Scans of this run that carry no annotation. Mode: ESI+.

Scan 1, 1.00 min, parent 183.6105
86.0968 : 21
90.9472 : 16
95.0593 : 10
109.0771 : 6
110.0699 : 100
111.0709 : 7
112.9504 : 9
113.9637 : 13
116.0664 : 16
120.0792 : 6
124.0173 : 9
131.9726 : 10
136.9503 : 6
138.0801 : 7
139.0698 : 6
139.1132 : 6
141.9613 : 28
144.0749 : 7
148.9362 : 6
155.0993 : 6
155.9727 : 8
159.9692 : 25
160.9865 : 11
178.1165 : 6
178.1355 : 32
178.9996 : 8
179.1375 : 10
181.1091 : 6

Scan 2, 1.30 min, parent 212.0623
80.0485 : 26
85.0778 : 28
86.0964 : 100
94.0691 : 41
98.0597 : 74
101.1137 : 28
103.0157 : 26
110.9681 : 25
112.9909 : 67
114.0905 : 59
129.0251 : 42
129.1007 : 28
140.1408 : 30
150.0736 : 29
154.0827 : 42
156.1169 : 27
157.0090 : 44
159.0644 : 26
162.0588 : 28
166.0497 : 27
169.1731 : 40
170.1016 : 34
175.0535 : 59
177.0533 : 34
183.1479 : 97
190.0498 : 27
196.0547 : 38
212.0645 : 91

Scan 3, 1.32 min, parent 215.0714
81.0696 : 2
84.0819 : 4
86.0247 : 2
91.0544 : 2
98.0568 : 2
110.0708 : 2
115.0862 : 2
117.0856 : 2
126.0926 : 2
128.0456 : 4
130.0676 : 4
141.1024 : 2
143.0732 : 2
144.0793 : 100
144.1158 : 2
145.0844 : 2
146.0555 : 2
154.0701 : 2
155.0515 : 3
161.0479 : 2
168.1412 : 2
171.0957 : 3
173.0159 : 2
176.1177 : 2
187.1193 : 2
189.0190 : 2
195.8742 : 2
215.0705 : 60

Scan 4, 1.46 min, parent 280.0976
83.9752 : 7
86.1041 : 5
88.0291 : 5
105.0748 : 19
120.0800 : 8
121.0783 : 6
122.0614 : 6
125.0222 : 8
136.0750 : 18
149.0737 : 15
153.0636 : 10
153.9960 : 6
157.1601 : 5
161.0602 : 7
167.0836 : 6
197.1290 : 6
211.0421 : 11
211.1072 : 6
212.0637 : 6
228.0751 : 5
233.0610 : 7
233.1034 : 27
235.0699 : 6
245.1178 : 6
260.1566 : 6
261.1267 : 30
274.1790 : 6
280.0976 : 100

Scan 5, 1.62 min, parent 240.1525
81.0435 : 9
86.0956 : 100
89.0568 : 7
95.0622 : 7
101.0369 : 9
110.0686 : 27
116.0521 : 7
128.0652 : 8
129.1020 : 8
136.0780 : 8
138.0702 : 9
142.0300 : 7
143.9786 : 9
150.9748 : 7
155.9715 : 6
156.0763 : 6
161.0312 : 6
161.1092 : 9
163.0847 : 7
166.0615 : 20
189.0713 : 6
191.1277 : 6
217.1388 : 7
223.1584 : 13
231.1593 : 8
234.1212 : 17
235.1040 : 7
240.1547 : 9

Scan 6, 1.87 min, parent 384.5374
84.0464 : 13
86.0940 : 18
101.0675 : 13
110.0705 : 50
120.0797 : 18
129.1001 : 14
136.0742 : 20
155.0915 : 27
156.0783 : 8
209.0919 : 13
211.1479 : 16
217.1176 : 35
229.1014 : 10
259.1349 : 12
266.1263 : 29
268.1109 : 14
269.1631 : 11
270.8140 : 9
277.1068 : 10
291.1128 : 11
296.1638 : 25
314.1719 : 13
315.1548 : 39
346.1694 : 10
349.1889 : 11
363.1774 : 100
363.6771 : 17
373.1962 : 10

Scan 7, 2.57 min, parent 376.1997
86.0906 : 4
98.0539 : 1
103.0478 : 2
116.0631 : 2
120.0730 : 36
121.0764 : 2
132.0933 : 2
183.1378 : 2
217.1201 : 19
218.1234 : 2
229.1406 : 100
230.1436 : 9
245.1131 : 17
246.1171 : 2
263.1224 : 1
376.2001 : 30

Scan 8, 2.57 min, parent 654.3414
86.0908 : 7
98.0536 : 2
126.0475 : 4
141.0926 : 3
155.1076 : 5
167.1065 : 2
183.1009 : 3
183.1380 : 19
184.1402 : 2
195.1004 : 4
200.1267 : 15
211.1309 : 11
212.1327 : 2
215.1255 : 2
228.1200 : 5
229.1404 : 3
233.1354 : 5
244.1139 : 3
308.1788 : 5
312.1724 : 3
325.1668 : 5
326.1837 : 3
330.1819 : 9
427.2289 : 100
428.2315 : 24
429.2349 : 3
652.3615 : 2
654.3422 : 7

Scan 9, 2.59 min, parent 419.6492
86.0807 : 6
116.0484 : 3
120.0580 : 7
127.0620 : 8
133.0362 : 6
155.0527 : 22
156.0544 : 2
183.1149 : 12
184.1193 : 2
211.1049 : 2
213.0468 : 16
214.0514 : 2
217.0938 : 22
218.0960 : 3
230.0709 : 100
231.0740 : 8
240.1264 : 4
245.0829 : 14
246.0875 : 2
252.0875 : 11
302.0949 : 2
337.1607 : 35
338.1639 : 6
342.1192 : 2
365.1508 : 27
366.1519 : 5
399.1294 : 14
400.1293 : 2

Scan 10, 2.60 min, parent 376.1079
86.0693 : 3
120.0436 : 25
121.0457 : 2
132.0615 : 2
183.0930 : 2
211.0789 : 1
217.0671 : 20
218.0694 : 3
229.0844 : 100
230.0876 : 10
245.0534 : 20
246.0568 : 2
263.0583 : 3
376.1080 : 31

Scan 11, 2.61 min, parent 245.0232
91.0132 : 1
98.0166 : 9
103.0098 : 2
105.0272 : 1
120.0290 : 41
121.0317 : 3
125.0162 : 1
126.0198 : 1
130.9925 : 2
132.0256 : 1
148.0122 : 1
152.9984 : 4
154.0066 : 29
155.0098 : 2
170.0234 : 1
172.0384 : 5
174.0465 : 1
189.0538 : 1
198.1021 : 2
217.0400 : 8
218.0434 : 1
245.0230 : 100

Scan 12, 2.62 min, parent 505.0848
86.0589 : 8
110.0233 : 2
116.0212 : 2
120.0293 : 2
136.0166 : 19
137.0207 : 2
183.0708 : 2
201.0365 : 1
215.0463 : 1
226.0210 : 1
227.0081 : 1
229.0563 : 100
230.0177 : 3
230.0590 : 12
231.0606 : 1
249.0531 : 11
250.0539 : 2
277.0370 : 4
342.0904 : 1

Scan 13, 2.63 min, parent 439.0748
86.0532 : 46
98.0102 : 6
110.0166 : 7
116.0130 : 31
120.0191 : 5
125.9931 : 7
127.0236 : 6
136.0089 : 4
140.0761 : 4
155.0056 : 5
183.0594 : 51
184.0621 : 6
185.0729 : 4
197.0303 : 4
211.0400 : 100
212.0432 : 9
213.0534 : 9
215.0319 : 7
225.0450 : 5
229.0409 : 41
230.0435 : 5
324.0684 : 51
325.0718 : 9
326.0474 : 63
327.0480 : 9
328.0575 : 6
342.0724 : 8
439.0756 : 80

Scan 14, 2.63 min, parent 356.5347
84.0395 : 6
86.0540 : 20
96.0329 : 7
116.0136 : 11
120.0196 : 8
125.0464 : 9
141.0320 : 18
152.0066 : 11
153.0257 : 34
155.0283 : 58
169.0191 : 35
179.9887 : 13
181.0066 : 8
183.0333 : 11
183.0580 : 12
195.0289 : 8
197.0043 : 15
199.0809 : 14
212.0450 : 16
217.0252 : 14
223.0084 : 15
229.0416 : 100
230.0442 : 16
240.0271 : 37
241.0295 : 6
263.0122 : 9
291.0190 : 8
337.0302 : 11

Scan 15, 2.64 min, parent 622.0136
116.0125 : 15
118.9893 : 2
120.0205 : 18
127.0230 : 4
136.0077 : 39
137.0100 : 3
155.0041 : 8
217.0255 : 52
218.0282 : 7
229.0406 : 16
233.0126 : 2
235.0271 : 15
236.0292 : 2
245.0066 : 60
246.0091 : 9
263.0081 : 24
264.0109 : 4
286.0337 : 5
360.0128 : 100
361.0151 : 22
362.0196 : 2
383.0385 : 16
479.0275 : 5
507.0077 : 9
508.0086 : 3
522.9944 : 7
523.9968 : 2
622.0145 : 7

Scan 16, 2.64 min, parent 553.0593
86.0536 : 4
98.0100 : 3
120.0202 : 1
125.9916 : 3
141.0311 : 3
155.0405 : 4
167.0355 : 1
171.0636 : 2
183.0234 : 2
183.0581 : 1
195.0166 : 1
199.0447 : 1
200.0397 : 11
201.0401 : 1
228.0209 : 6
229.0407 : 30
230.0429 : 4
263.0083 : 17
325.0240 : 5
326.0449 : 100
327.0477 : 19
328.0507 : 2
360.0125 : 40
553.0587 : 1

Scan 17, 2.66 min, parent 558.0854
98.0167 : 3
116.0196 : 1
120.0288 : 2
125.9990 : 2
166.0115 : 1
167.0461 : 1
171.0743 : 4
195.0282 : 2
199.0572 : 3
213.0299 : 1
229.0562 : 5
263.0244 : 29
264.0280 : 4
296.0677 : 2
326.0674 : 1
327.0677 : 2
360.0350 : 100
361.0374 : 23
362.0402 : 2

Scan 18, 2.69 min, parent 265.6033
82.0473 : 6
86.0798 : 45
97.0568 : 4
120.0587 : 35
122.0541 : 5
127.0638 : 69
128.0667 : 10
131.0172 : 5
132.0573 : 5
138.0307 : 13
138.0506 : 7
155.0519 : 100
162.0704 : 5
186.0715 : 22
199.0876 : 5
202.0892 : 6
205.0050 : 4
214.0975 : 12
218.0958 : 9
219.1362 : 5
225.0805 : 4
229.1049 : 5
231.1040 : 9
236.1348 : 6
243.0934 : 5
254.9821 : 5
256.0948 : 8
264.0504 : 5

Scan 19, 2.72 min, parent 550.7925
86.0962 : 3
116.0695 : 5
120.0800 : 5
127.0858 : 4
133.0606 : 4
136.0757 : 23
155.0818 : 16
183.1490 : 9
195.1132 : 3
211.1443 : 3
213.0865 : 10
217.1333 : 12
229.1549 : 4
230.1136 : 100
231.1166 : 13
235.1438 : 15
236.1479 : 3
240.1709 : 3
245.1296 : 9
252.1344 : 3
263.1386 : 9
326.2083 : 8
337.2234 : 12
338.2268 : 2
360.1935 : 5
365.2178 : 18
366.2206 : 4
399.2004 : 4

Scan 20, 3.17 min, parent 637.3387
86.0967 : 2
110.0953 : 3
116.0709 : 2
136.0735 : 6
154.0696 : 5
181.1357 : 2
191.1516 : 2
194.1172 : 2
197.0740 : 2
199.0888 : 10
207.1481 : 5
213.1203 : 3
219.1501 : 6
220.1551 : 3
225.1463 : 3
229.1540 : 7
230.1131 : 3
244.1315 : 3
245.1122 : 4
247.1520 : 4
253.1353 : 24
281.1316 : 100
282.1350 : 9
283.1301 : 5
353.2308 : 2
357.2149 : 4
494.2891 : 4
637.3386 : 89

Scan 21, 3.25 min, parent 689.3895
86.0952 : 7
120.0071 : 7
120.0796 : 5
170.0584 : 4
200.1086 : 4
206.0795 : 7
215.1334 : 4
229.1548 : 29
230.1581 : 5
245.1075 : 5
251.1016 : 20
252.0999 : 4
273.1574 : 6
326.2086 : 100
327.2098 : 13
336.1937 : 24
337.2009 : 4
344.1855 : 5
364.1841 : 27
365.1927 : 6
383.2286 : 4
438.2460 : 4
444.2129 : 5
447.1891 : 6
541.2659 : 4
686.3216 : 4
686.4108 : 5
687.3750 : 7

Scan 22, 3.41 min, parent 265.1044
84.9590 : 13
94.9443 : 16
108.0803 : 12
109.0856 : 14
112.9923 : 9
119.0857 : 12
121.0609 : 9
133.0591 : 6
150.0921 : 10
161.0513 : 10
164.1118 : 9
183.0529 : 12
193.0818 : 9
195.1146 : 8
216.0978 : 12
217.1049 : 11
220.1390 : 11
222.0825 : 9
222.1853 : 11
223.0731 : 7
223.2075 : 10
229.1578 : 10
238.0513 : 9
240.2687 : 10
250.2402 : 11
261.1057 : 8
263.1320 : 7
265.1070 : 100

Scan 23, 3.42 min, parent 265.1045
84.9650 : 10
110.0678 : 9
134.0690 : 5
136.0778 : 5
148.0809 : 5
155.0836 : 6
167.0627 : 5
168.0796 : 5
180.0681 : 7
180.1398 : 7
192.0953 : 11
209.1556 : 8
217.1306 : 9
240.2227 : 4
251.2034 : 6
265.1028 : 100

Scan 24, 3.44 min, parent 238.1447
91.0566 : 22
101.9391 : 12
109.0616 : 16
126.9738 : 8
128.9792 : 11
129.0207 : 10
131.0710 : 15
135.0245 : 9
137.0978 : 27
138.0620 : 26
139.1149 : 11
148.0760 : 33
149.0236 : 10
149.1180 : 19
150.0778 : 23
150.1307 : 17
170.9546 : 21
178.1203 : 100
179.1121 : 8
180.0482 : 11
192.1318 : 13
196.0258 : 11
198.2220 : 11
200.8498 : 13

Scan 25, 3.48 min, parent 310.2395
81.0714 : 6
104.0542 : 5
107.0721 : 5
132.0903 : 8
153.0924 : 7
166.1219 : 6
167.0733 : 9
183.0703 : 9
201.1118 : 6
202.0843 : 10
206.1926 : 6
208.1791 : 11
209.1804 : 7
210.1886 : 51
211.1427 : 8
219.0865 : 10
237.1025 : 13
247.0922 : 10
249.0890 : 6
250.1132 : 6
264.2285 : 5
265.0971 : 8
271.0229 : 6
275.1990 : 11
276.0032 : 6
292.2213 : 7
308.1914 : 9
310.2400 : 100

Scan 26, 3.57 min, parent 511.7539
98.9776 : 7
119.0813 : 6
121.0655 : 5
124.9874 : 12
133.0979 : 5
137.1079 : 6
143.0013 : 10
152.9848 : 8
177.0059 : 7
201.0105 : 14
203.1837 : 8
237.0296 : 6
261.0302 : 29
271.0550 : 9
279.0400 : 15
280.0656 : 22
293.0183 : 5
347.0557 : 6
392.2165 : 5
463.2957 : 7
481.0868 : 15
482.0862 : 7
491.2437 : 31
491.7429 : 17
500.2455 : 100
500.7479 : 51
501.2559 : 18
511.7519 : 7

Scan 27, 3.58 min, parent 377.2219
120.9803 : 5
130.0524 : 7
143.1199 : 7
144.0834 : 7
154.1222 : 5
167.0811 : 9
169.1199 : 5
177.1120 : 4
179.0813 : 6
184.0782 : 6
190.0499 : 5
209.0394 : 9
214.0051 : 4
217.0129 : 5
222.1339 : 6
244.1677 : 9
245.1495 : 6
247.1799 : 5
259.0794 : 5
268.0480 : 7
273.1427 : 6
276.1336 : 5
288.1334 : 6
295.1871 : 4
317.0648 : 4
331.0991 : 6
375.2050 : 10
377.2193 : 100

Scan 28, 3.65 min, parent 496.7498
85.0291 : 6
105.0673 : 5
129.0561 : 9
130.0707 : 5
131.0860 : 5
159.0790 : 5
161.1308 : 8
167.0046 : 6
170.9981 : 8
177.1639 : 6
185.0152 : 7
185.9680 : 6
189.0040 : 6
213.0409 : 5
231.0154 : 8
257.0281 : 6
412.2093 : 20
413.2227 : 7
423.3557 : 5
451.0779 : 9
476.2305 : 24
476.7338 : 11
477.2393 : 5
485.2388 : 100
485.7431 : 69
486.2404 : 13
486.7423 : 7
496.7508 : 10

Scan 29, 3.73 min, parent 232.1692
91.0550 : 11
109.0307 : 10
119.0871 : 11
173.0299 : 10
181.0889 : 9
232.1720 : 100

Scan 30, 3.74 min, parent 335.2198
83.0823 : 8
84.0805 : 7
120.0816 : 16
122.0847 : 9
125.0318 : 10
136.9291 : 8
158.0800 : 7
169.1398 : 6
183.9850 : 12
185.0702 : 7
193.1568 : 6
198.0733 : 8
205.0712 : 9
207.1095 : 9
209.0787 : 7
213.0724 : 10
226.9779 : 11
259.1275 : 6
262.1351 : 6
272.0574 : 8
279.2300 : 10
287.1504 : 7
289.0280 : 11
292.0190 : 7
315.1179 : 9
331.1103 : 6
333.2005 : 6
335.2172 : 100

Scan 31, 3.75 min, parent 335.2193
149.0157 : 51
164.9845 : 36
165.0205 : 43
165.1455 : 38
173.9789 : 45
181.0829 : 55
186.1285 : 42
197.0474 : 36
213.0848 : 68
216.0746 : 40
228.9909 : 72
249.1109 : 45
250.0838 : 47
250.7964 : 55
265.0159 : 51
271.1213 : 45
279.0920 : 58
281.9791 : 55
287.0816 : 36
289.1342 : 43
291.0926 : 40
313.1091 : 38
314.1647 : 53
318.7749 : 43
319.3002 : 36
331.1110 : 36
332.1451 : 45
332.1755 : 100

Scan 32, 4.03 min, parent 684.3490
117.0738 : 3
160.8717 : 2
194.0567 : 2
198.0518 : 19
201.0183 : 3
202.8781 : 3
214.8932 : 2
216.0632 : 100
217.0659 : 13
254.8735 : 3
266.2852 : 24
267.2956 : 5
284.2941 : 2
334.0219 : 4
395.0761 : 4
406.1465 : 3
421.3030 : 3
437.1938 : 8
438.2982 : 71
439.3042 : 29
449.2126 : 2
469.2862 : 5
473.9843 : 3
485.0524 : 3
498.4231 : 2
549.2393 : 3
613.1370 : 3
660.4368 : 3

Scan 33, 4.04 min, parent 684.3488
97.1045 : 2
155.0103 : 3
173.0192 : 3
198.0520 : 12
216.0637 : 100
217.0681 : 9
218.0847 : 2
230.1116 : 2
230.1630 : 2
266.2849 : 21
267.2906 : 2
284.2948 : 6
285.2952 : 2
289.0880 : 1
319.0340 : 2
381.1277 : 2
420.2831 : 2
436.2867 : 2
437.1937 : 2
438.2987 : 69
439.3003 : 17
440.3071 : 7
440.7983 : 2
492.9692 : 2
503.8303 : 2
530.1923 : 2
534.9760 : 2
536.2897 : 2

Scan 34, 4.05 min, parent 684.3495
97.0987 : 2
147.0743 : 2
155.0076 : 4
198.0526 : 7
216.0630 : 100
217.0291 : 2
217.0670 : 5
245.0605 : 2
266.2866 : 22
267.2911 : 5
284.2920 : 5
285.2979 : 2
366.1757 : 2
368.8504 : 3
396.2550 : 3
420.2831 : 3
424.6742 : 2
438.2990 : 63
439.2990 : 12
473.2736 : 2
480.2747 : 2
486.9581 : 2
498.1201 : 2
501.4702 : 2
512.1030 : 2
540.4801 : 2
555.2902 : 2
681.4510 : 2

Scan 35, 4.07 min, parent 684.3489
130.1081 : 2
142.0293 : 3
155.0126 : 2
173.0333 : 4
198.0506 : 15
212.8968 : 2
216.0642 : 100
217.0633 : 9
218.0628 : 5
225.1149 : 3
266.2851 : 19
267.2942 : 3
318.1024 : 2
325.1929 : 2
360.1885 : 2
364.2636 : 2
364.9829 : 3
383.1509 : 2
420.2878 : 5
421.2928 : 2
432.0720 : 2
438.3013 : 62
439.3036 : 20
440.2909 : 2
440.3243 : 3
470.6683 : 3
548.9169 : 2
631.5567 : 2

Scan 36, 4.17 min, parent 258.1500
136.0752 : 8
137.0975 : 6
143.0674 : 9
144.0787 : 30
145.0634 : 6
156.0769 : 16
157.0797 : 7
158.1220 : 11
169.0786 : 5
170.1014 : 9
186.0128 : 8
193.0148 : 6
212.1412 : 45
221.0829 : 5
234.1148 : 10
236.9769 : 6
243.0067 : 7
255.0280 : 5
258.1530 : 100

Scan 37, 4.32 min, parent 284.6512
84.9560 : 11
118.9193 : 54
133.0615 : 12
136.9335 : 100
151.9156 : 8
153.9353 : 13
154.9390 : 69
162.9165 : 11
162.9462 : 12
170.0397 : 12
172.9565 : 8
192.9278 : 10
193.9396 : 7
194.1588 : 10
197.9686 : 10
205.0565 : 20
210.9662 : 17
211.1379 : 10
218.9777 : 9
228.9763 : 8
242.2486 : 8
246.9893 : 18
267.1040 : 12
267.2192 : 10
271.0969 : 9

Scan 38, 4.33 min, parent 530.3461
75.0415 : 3
98.9842 : 5
127.0878 : 4
155.0168 : 2
156.9292 : 2
198.0507 : 12
210.9721 : 3
212.1113 : 2
216.0159 : 2
216.0627 : 100
217.0660 : 4
224.8990 : 3
233.1342 : 2
246.9830 : 2
266.2849 : 22
267.2867 : 4
283.0692 : 4
294.9395 : 2
302.1459 : 2
320.1333 : 2
328.0752 : 2
393.1335 : 2
395.2587 : 3
404.0721 : 3
420.2824 : 3
438.2985 : 29
439.2936 : 8
466.9674 : 2

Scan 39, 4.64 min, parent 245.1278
101.0050 : 6
120.0773 : 23
135.9678 : 7
151.0114 : 7
154.0686 : 14
216.0416 : 9
218.1339 : 8
221.1511 : 7
226.1822 : 5
228.1268 : 8
243.2740 : 13
245.1311 : 100

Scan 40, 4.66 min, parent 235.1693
99.9833 : 10
110.0235 : 3
117.9954 : 8
120.0820 : 6
122.0577 : 6
150.9914 : 7
156.0325 : 6
179.1029 : 16
188.9734 : 10
189.9988 : 7
190.0945 : 8
192.9440 : 5
197.1317 : 6
201.1017 : 6
204.9363 : 6
211.9706 : 10
212.0729 : 6
222.1252 : 8
235.1700 : 100

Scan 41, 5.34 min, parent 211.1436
86.0977 : 16
98.0603 : 11
107.0006 : 4
115.0545 : 3
131.0118 : 3
137.1108 : 4
138.1263 : 4
151.0106 : 3
152.9431 : 3
153.0696 : 3
154.0751 : 9
164.0826 : 4
167.1611 : 5
168.0406 : 3
168.8590 : 4
168.9207 : 3
169.1666 : 3
183.0354 : 2
183.1524 : 21
211.1459 : 100

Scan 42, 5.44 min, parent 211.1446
84.9621 : 5
86.0995 : 18
98.0571 : 4
98.9732 : 4
109.0724 : 4
111.0713 : 5
114.0895 : 7
127.0847 : 4
128.9154 : 2
136.1007 : 6
153.0622 : 6
164.1135 : 4
167.1513 : 4
171.1192 : 5
183.1476 : 16
185.1574 : 4
211.1457 : 100

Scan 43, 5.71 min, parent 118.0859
94.9490 : 7
118.0858 : 100

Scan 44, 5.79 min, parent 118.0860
94.9433 : 21
118.0857 : 100

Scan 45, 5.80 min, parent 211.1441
86.0970 : 24
87.1030 : 7
105.0667 : 7
131.0000 : 5
135.9253 : 5
138.1266 : 6
154.0770 : 5
167.1406 : 5
183.1520 : 6
193.1418 : 8
202.0285 : 6
211.1468 : 100

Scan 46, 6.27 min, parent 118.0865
76.9355 : 12
118.0854 : 100

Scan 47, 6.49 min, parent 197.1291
82.0624 : 7
85.0651 : 5
98.0614 : 14
114.0659 : 6
117.9327 : 8
120.0807 : 7
124.1132 : 11
154.0285 : 6
154.0715 : 6
172.9574 : 5
185.0775 : 4
192.9046 : 4
197.1304 : 100

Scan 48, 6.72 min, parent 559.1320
118.9477 : 3
135.0747 : 3
149.0650 : 3
188.0424 : 3
207.0169 : 2
209.0321 : 3
209.9332 : 2
211.0089 : 3
215.1338 : 3
223.0747 : 3
225.0388 : 2
225.0674 : 4
227.0337 : 7
228.0363 : 2
286.0071 : 2
296.1763 : 3
312.7438 : 2
321.2168 : 3
342.2267 : 5
358.0645 : 2
360.1889 : 3
361.1647 : 2
373.0652 : 3
373.0997 : 2
389.2163 : 2
425.2542 : 3
511.3190 : 3
559.1277 : 100

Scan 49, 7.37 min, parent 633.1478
91.0564 : 3
122.0746 : 3
167.0453 : 3
192.9874 : 3
195.1294 : 2
209.0117 : 2
223.0609 : 3
226.0650 : 4
227.0404 : 4
268.0110 : 2
268.9892 : 3
269.9686 : 2
282.0479 : 4
285.0101 : 4
288.1298 : 3
298.9395 : 3
317.0913 : 3
345.9620 : 3
355.0625 : 5
357.0702 : 7
371.1028 : 4
373.0963 : 7
374.1073 : 5
431.0915 : 7
447.1129 : 3
530.8474 : 3
618.3497 : 3
633.1529 : 100

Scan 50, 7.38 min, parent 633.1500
107.9674 : 4
139.8861 : 3
179.9665 : 5
197.9449 : 4
211.0121 : 3
213.1127 : 5
215.1258 : 3
225.0506 : 7
229.0541 : 5
266.9967 : 4
275.0521 : 4
285.0099 : 3
286.0033 : 3
288.8991 : 4
299.0811 : 4
302.0544 : 4
339.0510 : 5
341.0057 : 3
356.0677 : 6
357.0953 : 3
371.0940 : 8
372.1081 : 5
373.1008 : 11
375.0996 : 6
443.7773 : 4
476.3255 : 4
631.2910 : 4
633.1485 : 100

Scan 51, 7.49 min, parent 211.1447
86.0961 : 14
87.1000 : 10
95.0859 : 10
98.0626 : 11
99.0905 : 8
114.0856 : 8
126.1325 : 8
139.0365 : 8
154.0693 : 8
155.0790 : 5
158.0686 : 8
168.1370 : 6
209.1269 : 10
211.1460 : 100

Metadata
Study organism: Homo sapiens
Instrument: maXis
Method: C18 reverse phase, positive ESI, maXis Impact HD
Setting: anaerobic
Medium: tryptic soy broth
Extract: SPE, 100% methanol elution
Material: culture supernatant
Dataset: HMP cultures full set
Repository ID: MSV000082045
